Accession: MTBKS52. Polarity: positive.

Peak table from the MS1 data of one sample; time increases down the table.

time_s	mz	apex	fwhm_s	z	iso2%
946	617.579	3.3e1	12	-	-
946	575.540	2.8e1	7	-	-
946	675.652	2.1e1	4	-	-
946	105.955	1.1e1	14	-	-
947	534.498	4.3e1	10	-	-
947	546.501	3.0e1	5	-	-
947	712.648	2.1e1	4	-	-
947	112.090	8.9e0	6	-	-
947	596.617	5.0e1	7	-	-
947	633.618	3.6e1	7	-	-
947	676.670	3.3e1	4	-	-
947	704.704	2.9e1	14	-	-
947	407.347	2.1e1	4	-	-
947	639.674	1.9e1	4	-	-
948	662.667	5.1e1	6	-	-
948	223.995	3.9e1	3	-	-
948	539.542	3.9e1	13	-	-
948	635.633	3.1e1	9	-	-
948	715.189	1.8e1	11	-	-
948	597.636	1.7e1	4	-	-
948	655.581	1.6e1	7	-	-
948	560.531	4.5e1	6	-	-
948	101.509	2.7e1	9	-	-
948	700.662	2.5e1	7	-	-
948	102.094	1.5e1	6	-	-
949	595.607	4.6e1	16	-	-
949	565.555	4.4e1	7	-	-
949	397.224	4.3e1	5	-	-
949	658.626	3.9e1	5	-	-
949	146.981	3.3e1	4	-	-
949	670.638	2.9e1	4	-	-
949	679.694	2.8e1	6	-	-
949	702.677	2.6e1	7	-	-
949	612.655	2.4e1	3	-	-
949	138.982	2.1e1	3	-	-
949	102.131	1.8e1	3	-	-
949	486.506	1.6e1	4	-	-
949	170.102	1.2e1	5	-	-
949	250.182	1.2e1	5	-	-
949	355.278	1.1e1	7	-	-
949	591.557	4.0e1	4	-	-
949	284.921	2.8e1	6	-	-
949	507.276	2.1e1	3	-	-
949	927.254	2.1e1	5	-	-
949	641.577	1.6e1	3	-	-
949	438.396	1.6e1	7	-	-
949	632.449	1.5e1	3	-	-
950	223.990	4.2e1	7	-	-
950	589.543	3.5e1	10	-	-
950	549.522	3.2e1	17	-	-
950	649.641	3.2e1	6	-	-
950	523.513	3.0e1	14	-	-
950	671.644	2.2e1	4	-	-
950	586.540	3.3e1	6	-	-
950	657.608	2.7e1	3	-	-
950	731.725	1.2e1	6	-	-
950	185.985	1.1e1	4	-	-
951	357.270	1.8e1	3	-	-
951	149.022	9.1e0	2	-	-
951	551.533	4.2e1	10	-	-
951	658.640	3.9e1	2	-	-
951	518.466	2.7e1	5	-	-
951	136.022	1.7e1	10	-	-
951	393.307	1.0e1	7	-	-
952	579.568	5.2e1	11	-	-
952	623.621	3.7e1	10	-	-
952	633.608	3.3e1	5	-	-
952	702.695	2.5e1	8	-	-
952	521.496	2.2e1	6	-	-
952	718.728	2.1e1	7	-	-
952	492.454	2.0e1	6	-	-
952	542.450	1.6e1	5	-	-
952	470.471	1.6e1	4	-	-
952	110.018	1.3e1	8	-	-
952	650.658	5.2e1	9	-	-
952	675.658	2.0e1	3	-	-
952	687.674	1.7e1	11	-	-
952	694.622	1.6e1	6	-	-
952	286.915	1.5e1	4	-	-
952	705.687	1.4e1	5	-	-
953	610.624	4.9e1	3	-	-
953	662.662	4.8e1	3	-	-
953	652.679	3.8e1	8	1	-
953	565.544	3.8e1	4	-	-
953	637.652	3.4e1	7	-	-
953	528.551	3.1e1	8	-	-
953	453.793	2.1e1	4	-	-
953	583.587	2.0e1	2	-	-
953	525.512	1.9e1	3	-	-
953	436.386	1.3e1	6	-	-
953	605.591	4.4e1	4	-	-
953	577.549	4.3e1	5	-	-
953	665.682	3.4e1	4	-	-
953	722.664	1.3e1	5	-	-
953	734.566	7.1e0	4	-	-
954	498.504	3.6e1	15	-	-
954	186.981	3.0e1	6	-	-
954	527.545	2.1e1	4	-	-
954	182.965	4.8e1	12	-	-
954	534.506	3.7e1	4	-	-
